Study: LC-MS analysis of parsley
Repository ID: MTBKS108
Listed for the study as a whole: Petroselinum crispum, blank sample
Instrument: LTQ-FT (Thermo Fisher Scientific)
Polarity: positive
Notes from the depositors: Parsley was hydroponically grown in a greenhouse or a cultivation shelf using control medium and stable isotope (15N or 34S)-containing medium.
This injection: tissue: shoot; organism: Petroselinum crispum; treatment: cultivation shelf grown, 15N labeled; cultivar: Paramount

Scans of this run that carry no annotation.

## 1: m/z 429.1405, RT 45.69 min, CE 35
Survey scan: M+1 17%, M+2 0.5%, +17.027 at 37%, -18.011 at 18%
[412.2307, 0.18];[411.2415, 1.00];[392.9007, 0.32];[386.2943, 0.06];[385.1076, 0.23];[383.3344, 0.08];[267.2178, 0.06];[261.1213, 0.05];[247.2628, 0.06];[217.1093, 0.10];[207.0500, 0.08];[205.0136, 0.18];[181.1128, 0.12];[163.0027, 0.06]

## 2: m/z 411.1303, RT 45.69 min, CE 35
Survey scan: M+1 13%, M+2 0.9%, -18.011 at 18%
[393.2946, 1.00];[392.3991, 0.55];[375.2248, 0.05];[374.0461, 0.08];[351.0377, 0.18];[349.2780, 0.07];[346.3973, 0.06];[273.0463, 0.07];[263.2623, 0.08];[231.0372, 0.17];[214.1422, 0.06];[213.2704, 0.06];[197.0876, 0.06];[155.0867, 0.05]

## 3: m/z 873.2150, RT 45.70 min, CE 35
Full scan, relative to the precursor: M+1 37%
[856.2526, 0.16];[855.2328, 0.49];[711.1607, 0.07];[626.0961, 0.10];[625.2629, 0.23];[577.0672, 0.12];[560.1671, 0.08];[559.2524, 0.09];[536.1802, 0.18];[535.0983, 1.00];[517.2204, 0.10];[339.3175, 0.12];[329.2440, 0.09];[287.0939, 0.39]

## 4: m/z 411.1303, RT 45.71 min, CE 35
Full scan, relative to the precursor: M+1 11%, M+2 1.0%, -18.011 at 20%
[393.3119, 1.00];[390.9184, 0.10];[389.2337, 0.04];[383.3051, 0.05];[370.8590, 0.08];[345.4278, 0.13];[337.3268, 0.04];[320.7144, 0.08];[297.0816, 0.05];[283.0332, 0.04];[229.1873, 0.05];[205.0454, 0.08];[158.9031, 0.03];[137.0030, 0.03]

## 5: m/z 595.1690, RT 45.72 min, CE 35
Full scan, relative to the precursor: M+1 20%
[577.3586, 0.02];[463.1843, 0.44];[433.2492, 0.04];[419.3589, 0.03];[301.1245, 1.00];[286.0551, 0.01];[271.1705, 0.01]

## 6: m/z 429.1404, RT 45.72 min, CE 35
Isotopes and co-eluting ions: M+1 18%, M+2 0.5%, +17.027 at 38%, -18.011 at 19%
[412.4085, 0.25];[411.2453, 1.00];[393.0605, 0.45];[385.1975, 0.37];[369.4527, 0.10];[341.1566, 0.08];[333.2964, 0.08];[299.1412, 0.16];[289.1368, 0.08];[261.1971, 0.09];[223.1072, 0.13];[185.1951, 0.07];[177.1318, 0.12];[175.1425, 0.08]

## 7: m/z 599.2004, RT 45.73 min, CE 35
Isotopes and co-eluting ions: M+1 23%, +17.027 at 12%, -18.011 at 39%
[590.0284, 0.12];[581.3415, 0.34];[575.8005, 0.09];[563.4321, 0.12];[519.3337, 0.10];[513.0756, 0.12];[509.2684, 0.07];[499.4473, 0.04];[437.3090, 0.04];[351.0378, 1.00];[304.0602, 0.04];[303.3134, 0.09];[302.0429, 0.05];[271.1310, 0.19]

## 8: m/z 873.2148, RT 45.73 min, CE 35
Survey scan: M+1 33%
[856.2515, 0.07];[855.2283, 0.30];[841.4532, 0.07];[829.6638, 0.06];[711.1959, 0.11];[625.1693, 0.24];[607.2123, 0.14];[577.2622, 0.10];[559.1036, 0.07];[536.1013, 0.21];[535.2100, 1.00];[339.2036, 0.16];[329.2107, 0.17];[287.2185, 0.31]

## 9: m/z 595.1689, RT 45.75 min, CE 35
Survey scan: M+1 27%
[463.0811, 0.40];[433.2422, 0.04];[301.0858, 1.00];[286.1955, 0.02]

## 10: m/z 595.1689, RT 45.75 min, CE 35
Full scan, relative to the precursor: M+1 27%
[577.6116, 0.06];[569.2267, 0.02];[513.8951, 0.02];[464.1883, 0.68];[463.2219, 0.19];[446.3463, 0.03];[434.1553, 0.05];[420.3807, 0.03];[419.3831, 0.07];[385.2241, 0.02];[344.1458, 0.02];[302.1932, 0.79];[301.1593, 1.00];[272.1923, 0.02]

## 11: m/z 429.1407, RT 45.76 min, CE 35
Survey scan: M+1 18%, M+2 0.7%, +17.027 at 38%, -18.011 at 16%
[420.8037, 0.17];[415.4236, 0.12];[411.4866, 1.00];[410.7000, 0.18];[394.1126, 0.30];[393.1310, 0.53];[385.3249, 0.42];[383.9737, 0.11];[375.2214, 0.11];[373.2206, 0.13];[347.7391, 0.13];[287.1948, 0.08];[251.1913, 0.15];[250.0095, 0.09]

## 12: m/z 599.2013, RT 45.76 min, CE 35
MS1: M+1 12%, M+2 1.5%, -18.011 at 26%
[590.6764, 0.05];[581.3367, 0.23];[570.2436, 0.05];[563.5085, 0.09];[555.3848, 0.08];[519.1652, 0.29];[513.0765, 0.18];[477.1810, 0.09];[465.2955, 0.08];[423.0390, 0.06];[351.1057, 1.00];[303.2061, 0.14];[301.1915, 0.13];[271.0332, 0.17]

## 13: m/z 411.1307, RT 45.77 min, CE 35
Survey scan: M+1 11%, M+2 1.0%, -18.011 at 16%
[409.4035, 0.11];[402.1835, 0.19];[393.2214, 1.00];[392.4532, 0.80];[383.2909, 0.13];[367.9671, 0.14];[366.2605, 0.11];[342.1181, 0.11];[337.0928, 0.13];[327.6766, 0.14];[307.1667, 0.18];[302.0397, 0.15];[205.1543, 0.35];[137.0414, 0.12]

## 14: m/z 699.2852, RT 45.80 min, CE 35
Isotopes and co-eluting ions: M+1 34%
[682.3932, 0.15];[681.3591, 0.40];[680.7323, 0.04];[672.2319, 0.03];[671.4202, 0.09];[668.2957, 0.07];[667.3919, 0.20];[664.3510, 0.42];[663.1971, 1.00];[655.3126, 0.04];[653.5634, 0.03];[542.1740, 0.12];[541.1902, 0.46];[524.3984, 0.04]

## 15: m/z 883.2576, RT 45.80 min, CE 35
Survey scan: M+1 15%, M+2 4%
[865.2258, 0.12];[864.2884, 0.02];[847.3620, 0.03];[677.1640, 0.05];[659.2959, 0.03];[635.3298, 0.91];[634.7134, 0.08];[617.3342, 0.03];[565.1569, 0.22];[547.1735, 0.17];[425.2239, 0.04];[359.1326, 0.16];[341.2089, 0.03];[317.1210, 1.00]

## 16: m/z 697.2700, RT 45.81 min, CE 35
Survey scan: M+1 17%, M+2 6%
[679.3504, 1.00];[678.3179, 0.19];[661.3820, 0.11];[660.5342, 0.03];[647.2571, 0.07];[565.2720, 0.12];[513.3315, 0.06];[403.2597, 0.02];[345.3313, 0.12];[339.1032, 0.11];[321.2082, 0.13];[317.1710, 0.11];[303.1711, 0.05];[287.1997, 0.03]

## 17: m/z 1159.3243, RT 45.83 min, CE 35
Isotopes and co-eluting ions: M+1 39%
[1141.1621, 0.45];[1114.9652, 0.57];[1065.1735, 1.00];[1028.4280, 0.38];[861.8545, 0.49];[722.5829, 0.45];[476.0918, 0.34]

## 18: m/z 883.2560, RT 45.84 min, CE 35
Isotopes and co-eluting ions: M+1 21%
[865.2023, 0.14];[707.5718, 0.02];[677.2252, 0.06];[659.3376, 0.04];[635.1583, 0.93];[617.2479, 0.10];[565.2722, 0.14];[547.1687, 0.13];[529.1368, 0.02];[425.2343, 0.04];[359.2175, 0.14];[341.1628, 0.02];[317.1091, 1.00];[302.2426, 0.04]

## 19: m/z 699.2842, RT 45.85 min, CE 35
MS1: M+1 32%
[682.2383, 0.22];[681.2211, 0.42];[671.2628, 0.11];[668.3665, 0.06];[667.3161, 0.13];[664.3143, 0.38];[663.2911, 1.00];[655.4098, 0.05];[649.3323, 0.05];[542.3543, 0.09];[541.1626, 0.52];[523.3802, 0.07];[509.3199, 0.04];[317.1951, 0.06]

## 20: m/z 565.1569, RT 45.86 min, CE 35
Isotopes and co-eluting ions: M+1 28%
[433.0659, 0.44];[403.1655, 0.03];[271.0750, 1.00]

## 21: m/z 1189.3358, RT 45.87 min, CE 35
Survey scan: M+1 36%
[1156.7291, 0.41];[1152.6532, 0.61];[1082.8170, 1.00];[1041.6259, 0.38];[1026.5472, 0.38];[1008.1317, 0.44];[838.3163, 0.31];[831.9114, 0.45];[721.2861, 0.54]

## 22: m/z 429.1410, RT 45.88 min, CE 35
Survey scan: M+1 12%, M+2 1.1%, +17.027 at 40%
[420.7419, 0.10];[419.2372, 0.13];[411.3372, 1.00];[410.4966, 0.64];[400.4415, 0.13];[393.3780, 0.10];[387.4419, 0.10];[385.1981, 0.59];[380.2375, 0.13];[369.2847, 0.09];[318.6916, 0.09];[289.2191, 0.17];[285.1445, 0.14];[258.9234, 0.08]

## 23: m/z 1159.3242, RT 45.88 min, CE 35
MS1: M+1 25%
[1141.7805, 0.56];[1115.6268, 0.60];[1113.6294, 0.78];[1096.9274, 0.56];[1058.6113, 1.00];[707.3680, 0.42]

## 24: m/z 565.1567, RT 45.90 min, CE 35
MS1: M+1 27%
[433.1030, 0.45];[403.2558, 0.04];[271.1188, 1.00]

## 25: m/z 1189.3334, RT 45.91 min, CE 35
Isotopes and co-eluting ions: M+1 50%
[1145.6428, 0.78];[968.3104, 0.78];[879.8732, 1.00];[411.3762, 0.70]

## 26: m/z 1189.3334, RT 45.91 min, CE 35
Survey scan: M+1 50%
[1172.4327, 0.29];[1171.2208, 0.42];[1145.1476, 0.87];[1109.2107, 1.00];[865.5126, 0.53];[835.4670, 0.45];[816.1310, 0.46];[719.2363, 0.49];[447.1517, 0.36]

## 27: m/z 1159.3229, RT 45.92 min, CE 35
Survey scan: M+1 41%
[1140.1479, 1.00];[1115.3873, 0.85];[1010.5071, 0.42];[1008.1313, 0.45];[974.3312, 0.45];[961.5613, 0.42];[828.7719, 0.42];[825.2616, 0.35];[658.2708, 0.58];[611.4783, 0.33]

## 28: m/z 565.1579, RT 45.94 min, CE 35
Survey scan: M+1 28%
[433.0615, 0.46];[403.1769, 0.03];[271.1113, 1.00]

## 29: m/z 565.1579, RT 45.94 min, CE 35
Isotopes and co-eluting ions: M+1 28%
[433.0571, 0.51];[403.2090, 0.04];[271.1223, 1.00]

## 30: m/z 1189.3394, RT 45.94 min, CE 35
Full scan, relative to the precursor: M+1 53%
[1152.6432, 0.72];[982.5953, 0.56];[894.0184, 0.71];[831.3912, 1.00];[738.3768, 0.46]

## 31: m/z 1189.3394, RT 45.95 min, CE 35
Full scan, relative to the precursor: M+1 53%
[1157.8250, 0.61];[1139.1121, 0.54];[1128.4006, 0.55];[1013.3352, 0.42];[883.3027, 0.30];[777.3768, 0.29];[728.3461, 0.26];[635.5034, 0.33];[627.6425, 0.54];[620.2495, 0.45];[607.1737, 0.51];[595.2737, 1.00];[439.2126, 0.33]

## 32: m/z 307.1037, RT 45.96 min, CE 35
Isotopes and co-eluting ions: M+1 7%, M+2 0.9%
[289.1669, 1.00];[279.1447, 0.06];[271.1201, 0.16];[263.3124, 0.03];[261.1473, 0.06];[247.1068, 0.06];[205.0457, 0.46];[186.9150, 0.13];[179.1005, 0.03];[162.9508, 0.19];[151.0699, 0.03];[144.9464, 0.13];[127.0096, 0.06];[108.8849, 0.05]

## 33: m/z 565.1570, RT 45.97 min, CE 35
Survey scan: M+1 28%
[433.1222, 0.51];[403.2670, 0.05];[271.1083, 1.00]

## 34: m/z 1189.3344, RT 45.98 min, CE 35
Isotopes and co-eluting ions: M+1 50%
[1171.5748, 1.00];[1127.5591, 1.00];[881.3440, 0.93];[721.2241, 0.93];[595.2105, 0.85]

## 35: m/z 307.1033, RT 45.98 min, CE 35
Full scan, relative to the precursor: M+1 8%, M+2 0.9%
[292.0605, 0.08];[289.1143, 1.00];[271.1573, 0.10];[263.0599, 0.02];[231.2360, 0.02];[204.9590, 0.36];[187.0457, 0.02];[169.0602, 0.02];[162.9268, 0.12];[161.1534, 0.02];[144.9481, 0.10];[137.1487, 0.03];[127.0005, 0.07];[109.0354, 0.03]

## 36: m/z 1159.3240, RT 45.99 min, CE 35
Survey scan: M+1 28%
[1142.6934, 0.42];[1141.6583, 1.00];[1116.6418, 0.19];[1115.6859, 0.16];[1082.6991, 0.29];[1007.5917, 0.35];[884.0400, 0.22];[800.4392, 0.14];[786.4269, 0.46];[659.4956, 0.42]

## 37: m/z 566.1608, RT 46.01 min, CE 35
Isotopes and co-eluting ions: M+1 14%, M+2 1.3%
[433.1082, 0.51];[403.2678, 0.04];[271.1095, 1.00]

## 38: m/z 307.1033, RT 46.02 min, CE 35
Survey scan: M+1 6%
[292.1135, 0.02];[289.0454, 1.00];[279.3276, 0.02];[277.1946, 0.03];[271.0341, 0.13];[261.1693, 0.03];[229.1859, 0.02];[204.9839, 0.41];[187.0433, 0.05];[175.1914, 0.04];[162.9169, 0.15];[161.0951, 0.03];[144.9444, 0.11];[126.8835, 0.07]

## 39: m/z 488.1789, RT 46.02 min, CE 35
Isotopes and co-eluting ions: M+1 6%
[470.3473, 0.68];[469.2951, 0.82];[444.3362, 0.16];[428.5085, 0.25];[425.2495, 0.14];[407.3564, 0.15];[356.1658, 0.24];[326.3923, 0.32];[324.9185, 0.17];[324.2043, 0.19];[308.8272, 0.16];[307.0027, 1.00];[304.9863, 0.18];[231.0327, 0.31]

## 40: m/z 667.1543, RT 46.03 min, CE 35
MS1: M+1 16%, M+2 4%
[649.3860, 0.04];[648.3032, 0.02];[619.2457, 0.02];[581.2783, 0.01];[535.1235, 0.80];[287.0968, 1.00]

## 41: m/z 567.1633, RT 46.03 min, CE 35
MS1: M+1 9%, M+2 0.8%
[435.2551, 0.05];[434.1493, 0.77];[433.1378, 0.19];[404.1730, 0.08];[403.1896, 0.02];[273.0586, 0.05];[272.1400, 1.00];[271.1411, 0.84]

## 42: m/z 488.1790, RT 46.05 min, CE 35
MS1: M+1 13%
[479.3094, 0.43];[470.4695, 1.00];[469.5115, 0.13];[452.1054, 0.19];[445.1348, 0.10];[425.3634, 0.11];[373.2363, 0.10];[355.2136, 0.18];[340.0467, 0.13];[311.1511, 0.10];[308.1031, 0.34];[307.1266, 0.26];[274.2700, 0.13];[204.9691, 0.12]

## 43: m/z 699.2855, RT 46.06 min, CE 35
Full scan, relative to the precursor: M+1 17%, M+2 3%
[681.4085, 0.60];[680.3240, 1.00];[667.4314, 0.16];[663.2944, 0.53];[662.3619, 0.12];[567.2722, 0.11];[566.2100, 0.24];[541.1356, 0.22];[523.2440, 0.11];[522.1010, 0.09];[321.1260, 0.10];[319.2029, 0.17];[318.1208, 0.46];[317.2146, 0.57]

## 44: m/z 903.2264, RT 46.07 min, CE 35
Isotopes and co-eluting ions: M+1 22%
[885.1422, 1.00];[884.0654, 0.60];[858.1786, 0.69];[812.9557, 0.39];[741.5071, 0.51];[739.4124, 0.66];[723.3884, 0.38];[696.8533, 0.36];[565.2489, 0.99];[517.2502, 0.34];[371.1968, 0.36];[369.1749, 0.32];[359.1088, 0.78];[317.1147, 0.99]

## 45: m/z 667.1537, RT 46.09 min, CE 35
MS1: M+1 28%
[649.1839, 0.02];[536.1068, 0.13];[535.1519, 0.86];[288.1305, 0.09];[287.1172, 1.00]

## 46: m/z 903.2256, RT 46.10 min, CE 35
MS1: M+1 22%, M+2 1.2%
[885.2606, 0.61];[884.5732, 0.46];[867.6588, 0.36];[859.4106, 0.38];[835.6972, 0.43];[831.4830, 0.33];[802.4069, 0.26];[695.3361, 0.34];[607.2258, 0.28];[603.1360, 0.30];[565.2810, 1.00];[341.0668, 0.26];[339.2336, 0.31];[317.1282, 0.34]

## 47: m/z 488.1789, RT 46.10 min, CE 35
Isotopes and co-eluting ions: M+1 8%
[470.3816, 0.91];[469.5051, 0.50];[459.1997, 0.47];[452.4609, 0.53];[444.4678, 0.68];[441.3398, 0.42];[399.4417, 0.29];[397.3543, 0.19];[371.3486, 0.20];[335.3691, 0.26];[324.9929, 0.39];[323.1506, 0.35];[308.2890, 0.32];[307.0983, 1.00]

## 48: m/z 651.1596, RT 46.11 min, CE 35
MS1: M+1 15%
[633.3048, 0.07];[632.4317, 0.03];[618.4409, 0.01];[607.3864, 0.01];[603.3167, 0.01];[565.1652, 0.05];[519.2532, 0.67];[503.4492, 0.01];[501.3510, 0.01];[475.1558, 0.04];[433.1992, 0.06];[403.2522, 0.03];[311.1608, 0.01];[271.0969, 1.00]

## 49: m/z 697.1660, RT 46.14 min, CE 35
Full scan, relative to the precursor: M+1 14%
[679.3358, 0.10];[678.4349, 0.05];[661.2036, 0.01];[653.1343, 0.02];[611.1133, 0.12];[565.2238, 0.39];[547.2172, 0.02];[521.1388, 0.04];[479.0826, 0.05];[449.2451, 0.02];[359.1631, 0.01];[321.0670, 0.01];[317.1235, 1.00];[302.2103, 0.07]

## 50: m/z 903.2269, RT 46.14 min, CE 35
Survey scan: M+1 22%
[885.4075, 0.59];[884.7556, 0.53];[884.1484, 0.30];[867.3242, 0.45];[727.9700, 0.27];[727.1046, 0.85];[679.3134, 0.43];[618.8317, 0.28];[589.1724, 0.35];[565.2393, 1.00];[383.2574, 0.38];[359.0426, 0.29];[317.1887, 0.43];[287.2016, 0.32]

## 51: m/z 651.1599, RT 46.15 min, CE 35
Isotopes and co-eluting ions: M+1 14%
[633.3009, 0.09];[632.2166, 0.02];[619.3768, 0.02];[607.1786, 0.01];[606.5176, 0.01];[603.4120, 0.01];[565.1855, 0.06];[519.2026, 0.67];[501.1278, 0.01];[475.1970, 0.04];[433.0905, 0.06];[403.0767, 0.03];[311.0223, 0.01];[271.1410, 1.00]

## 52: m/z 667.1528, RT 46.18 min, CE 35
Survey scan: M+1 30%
[649.2881, 0.02];[581.1699, 0.01];[536.0975, 0.07];[535.1223, 0.84];[288.1918, 0.06];[287.1258, 1.00]

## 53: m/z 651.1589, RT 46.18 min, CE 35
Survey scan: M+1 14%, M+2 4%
[633.3530, 0.08];[632.3379, 0.03];[607.3005, 0.02];[603.4169, 0.01];[565.0344, 0.07];[519.2443, 0.71];[503.3404, 0.02];[475.1752, 0.04];[433.2270, 0.05];[403.2212, 0.03];[313.1725, 0.01];[271.1485, 1.00]

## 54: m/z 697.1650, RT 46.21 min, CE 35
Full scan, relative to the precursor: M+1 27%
[679.3870, 0.07];[678.3983, 0.02];[653.2801, 0.02];[611.1973, 0.11];[565.1373, 0.37];[547.1694, 0.02];[521.2173, 0.04];[479.1699, 0.05];[449.1533, 0.02];[317.1318, 1.00];[302.2243, 0.06]

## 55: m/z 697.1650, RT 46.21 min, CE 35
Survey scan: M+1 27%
[680.3197, 0.02];[679.1992, 0.09];[653.1526, 0.03];[612.2084, 0.02];[611.1332, 0.11];[566.2036, 0.08];[565.1352, 0.37];[547.1600, 0.02];[521.0928, 0.05];[479.1691, 0.03];[449.2715, 0.01];[318.2257, 0.14];[317.0950, 1.00];[302.1273, 0.06]

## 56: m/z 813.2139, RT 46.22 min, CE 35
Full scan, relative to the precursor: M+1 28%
[795.3355, 0.53];[794.3146, 0.23];[781.3027, 0.36];[780.0566, 0.23];[681.2086, 1.00];[651.1905, 0.44];[605.2529, 0.07];[549.1837, 0.36];[546.5010, 0.07];[519.2209, 0.40];[433.2027, 0.08];[373.3688, 0.09];[301.2208, 0.10];[271.0922, 0.26]

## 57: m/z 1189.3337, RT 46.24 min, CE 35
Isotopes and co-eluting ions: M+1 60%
[1159.4257, 0.65];[1040.0886, 0.74];[780.4266, 0.91];[688.3676, 1.00];[596.3015, 0.91];[568.3696, 0.99]

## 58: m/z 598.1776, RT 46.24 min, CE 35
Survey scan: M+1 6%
[585.8749, 0.03];[580.3066, 0.02];[554.5164, 0.02];[466.2224, 0.71];[465.1053, 0.27];[464.3593, 0.22];[452.2522, 0.02];[436.2616, 0.06];[435.1507, 0.03];[434.1957, 0.02];[304.1660, 0.70];[303.1506, 0.90];[302.0858, 1.00];[301.1062, 0.65]

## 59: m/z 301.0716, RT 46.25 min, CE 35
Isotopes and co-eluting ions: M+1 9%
[287.2008, 0.03];[286.0953, 1.00]

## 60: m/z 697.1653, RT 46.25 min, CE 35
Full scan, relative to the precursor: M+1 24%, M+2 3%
[680.2311, 0.02];[679.2712, 0.10];[653.1727, 0.03];[612.2323, 0.03];[611.1462, 0.12];[566.2524, 0.09];[565.1351, 0.39];[547.2066, 0.02];[521.1419, 0.05];[479.2078, 0.04];[449.2004, 0.02];[318.1975, 0.14];[317.1117, 1.00];[302.0773, 0.07]

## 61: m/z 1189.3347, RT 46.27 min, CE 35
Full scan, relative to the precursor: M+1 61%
[1172.3607, 0.38];[1089.1172, 0.49];[1029.5559, 0.49];[1028.4354, 0.57];[761.6725, 0.46];[581.5051, 0.41];[577.5537, 0.45];[411.7661, 1.00];[361.3039, 0.45];[339.2173, 0.57]

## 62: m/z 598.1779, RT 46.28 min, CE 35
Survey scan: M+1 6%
[580.4467, 0.04];[466.2689, 0.62];[465.2802, 0.38];[464.1178, 0.23];[463.0753, 0.05];[447.2170, 0.02];[436.2559, 0.05];[434.9308, 0.02];[304.1852, 0.65];[303.1621, 0.72];[302.1888, 1.00];[301.1501, 0.60];[288.2018, 0.02];[287.1617, 0.03]

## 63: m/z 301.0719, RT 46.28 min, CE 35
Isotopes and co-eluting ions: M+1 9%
[287.1106, 0.03];[286.0713, 1.00]

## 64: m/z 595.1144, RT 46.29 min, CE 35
[463.1187, 0.36];[433.1815, 0.03];[301.1519, 1.00];[286.2372, 0.02]

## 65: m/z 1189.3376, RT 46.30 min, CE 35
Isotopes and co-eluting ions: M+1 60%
[1039.4784, 0.71];[975.4296, 1.00];[761.8391, 1.00];[644.7725, 0.58]

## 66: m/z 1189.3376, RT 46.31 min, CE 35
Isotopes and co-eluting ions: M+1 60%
[1172.8469, 1.00];[894.5264, 0.68];[852.3285, 0.92];[766.4406, 0.92]

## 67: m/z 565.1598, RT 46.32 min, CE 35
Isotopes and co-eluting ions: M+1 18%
[433.2107, 0.51];[403.2605, 0.04];[271.1187, 1.00]

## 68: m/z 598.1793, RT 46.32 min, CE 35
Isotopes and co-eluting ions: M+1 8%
[580.3672, 0.03];[554.4359, 0.02];[466.2131, 0.88];[465.2222, 0.47];[464.1871, 0.23];[463.1407, 0.11];[447.0869, 0.03];[436.1664, 0.07];[435.2028, 0.04];[434.3386, 0.02];[304.1875, 0.80];[303.1113, 0.92];[302.1467, 1.00];[301.1519, 0.77]

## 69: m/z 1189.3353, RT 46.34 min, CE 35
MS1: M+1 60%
[1157.2014, 1.00]

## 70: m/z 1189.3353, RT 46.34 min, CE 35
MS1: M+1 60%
[997.4482, 0.36];[822.2749, 0.34];[771.6531, 0.59];[722.9933, 0.72];[699.5077, 0.34];[595.2568, 1.00]

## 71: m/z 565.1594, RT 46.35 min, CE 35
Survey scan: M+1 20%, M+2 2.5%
[433.0938, 0.49];[403.2828, 0.04];[271.0998, 1.00]

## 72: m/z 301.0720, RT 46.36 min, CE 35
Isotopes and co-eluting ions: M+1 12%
[287.1340, 0.03];[286.0583, 1.00]

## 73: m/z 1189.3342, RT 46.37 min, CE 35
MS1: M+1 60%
[555.3367, 1.00]

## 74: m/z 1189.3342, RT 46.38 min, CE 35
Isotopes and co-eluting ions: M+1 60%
[1056.6187, 1.00];[1028.3569, 0.58];[1026.1444, 0.29];[1009.4977, 0.34];[972.4358, 0.29];[913.9550, 0.47];[895.0052, 0.43];[715.1263, 0.23];[594.9537, 0.82]

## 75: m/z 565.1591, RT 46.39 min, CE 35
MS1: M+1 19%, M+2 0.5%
[433.1629, 0.47];[403.2645, 0.04];[271.1106, 1.00]

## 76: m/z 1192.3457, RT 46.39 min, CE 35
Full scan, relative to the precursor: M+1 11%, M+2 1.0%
[1030.1013, 0.79];[364.8227, 1.00]

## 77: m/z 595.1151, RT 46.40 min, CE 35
[463.0875, 0.37];[433.2618, 0.03];[301.1656, 1.00];[286.1603, 0.02]

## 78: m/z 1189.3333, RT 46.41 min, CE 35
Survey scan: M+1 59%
[1172.9878, 0.29];[1158.2428, 0.29];[1139.7318, 0.35];[970.4530, 0.69];[731.1161, 0.22];[659.1160, 0.46];[607.3163, 0.18];[595.2061, 1.00]

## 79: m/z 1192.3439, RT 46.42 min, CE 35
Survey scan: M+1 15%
[1159.6959, 0.91];[1147.4659, 0.77];[1048.2008, 0.54];[1029.6282, 0.35];[736.4012, 0.40];[663.2001, 1.00];[510.5078, 0.68]

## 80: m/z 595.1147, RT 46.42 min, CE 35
[463.1052, 0.36];[433.2980, 0.03];[301.1555, 1.00];[286.2296, 0.02]

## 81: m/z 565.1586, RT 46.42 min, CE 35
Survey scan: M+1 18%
[434.1345, 0.19];[433.1108, 0.52];[404.2302, 0.01];[403.1724, 0.06];[317.1813, 0.01];[272.0675, 0.23];[271.0835, 1.00]

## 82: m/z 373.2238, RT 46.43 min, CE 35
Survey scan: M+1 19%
[358.0183, 0.05];[357.0320, 0.03];[356.3417, 0.03];[355.3865, 0.26];[354.6863, 0.17];[345.7263, 0.02];[337.3750, 0.06];[327.3987, 0.03];[311.1427, 0.02];[211.1765, 1.00];[193.1257, 0.23];[175.1328, 0.15];[135.0668, 0.14];[119.0194, 0.10]

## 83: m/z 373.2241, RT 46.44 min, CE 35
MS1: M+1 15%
[355.1712, 0.15];[345.2473, 0.01];[341.0655, 0.02];[328.1682, 0.02];[309.2931, 0.01];[287.7217, 0.02];[284.1955, 0.01];[211.0493, 1.00];[193.0351, 0.29];[175.0695, 0.12];[144.9211, 0.01];[135.0993, 0.22];[133.0253, 0.03];[119.0383, 0.18]

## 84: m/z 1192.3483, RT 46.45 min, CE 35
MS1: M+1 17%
[1170.4043, 1.00];[1088.4408, 0.49];[1046.0156, 0.59];[577.2554, 0.77];[434.2119, 0.54]

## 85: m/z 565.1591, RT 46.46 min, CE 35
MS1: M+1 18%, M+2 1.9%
[434.1724, 0.15];[433.0917, 0.52];[404.2614, 0.01];[403.1985, 0.06];[317.2383, 0.02];[272.1755, 0.21];[271.0720, 1.00]

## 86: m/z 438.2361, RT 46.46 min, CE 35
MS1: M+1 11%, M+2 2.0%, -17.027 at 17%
[424.3099, 0.74];[419.8715, 0.35];[411.2775, 0.41];[410.3365, 0.20];[395.1735, 1.00];[373.0600, 0.39];[300.2595, 0.44];[267.9316, 0.35];[229.0621, 0.20];[159.0945, 0.25]

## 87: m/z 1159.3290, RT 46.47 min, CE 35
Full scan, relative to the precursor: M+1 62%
[1146.5779, 0.74];[1140.5239, 0.22];[1123.6908, 0.34];[1096.8478, 1.00];[1057.1097, 0.50];[978.3802, 0.29];[789.3884, 0.52];[662.0297, 0.38];[653.7054, 0.25];[620.3170, 0.27];[565.2191, 0.41];[501.1444, 0.41];[487.1724, 0.32]

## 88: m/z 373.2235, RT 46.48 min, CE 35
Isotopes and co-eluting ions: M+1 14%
[373.2258, 0.02];[358.4336, 0.02];[355.2926, 0.13];[341.3376, 0.04];[327.2099, 0.02];[310.8170, 0.04];[291.2408, 0.05];[211.0708, 1.00];[208.8432, 0.02];[193.2110, 0.16];[175.1272, 0.13];[169.1281, 0.02];[135.1518, 0.07];[119.0982, 0.07]

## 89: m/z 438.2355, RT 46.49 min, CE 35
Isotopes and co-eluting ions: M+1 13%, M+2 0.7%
[424.2325, 0.32];[419.3561, 0.94];[411.0764, 1.00];[395.2338, 0.71];[394.3596, 0.39];[380.2663, 0.13];[379.2909, 0.42];[361.0700, 0.26];[284.9842, 0.26];[277.0678, 0.35];[187.0247, 0.30]

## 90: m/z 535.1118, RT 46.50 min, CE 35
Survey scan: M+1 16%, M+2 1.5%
[517.3264, 0.06];[491.1678, 0.04];[449.1685, 0.25];[287.1009, 1.00]

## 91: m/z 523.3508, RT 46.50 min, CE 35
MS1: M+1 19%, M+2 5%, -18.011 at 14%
[523.3446, 0.31];[513.9382, 0.17];[506.3248, 0.26];[505.2880, 1.00];[500.9564, 0.20];[479.2802, 0.58];[470.2651, 0.27];[459.2513, 0.16];[435.2542, 0.13];[421.3775, 0.14];[419.3504, 0.22];[361.1512, 0.32];[343.3083, 0.13];[298.3633, 0.16]
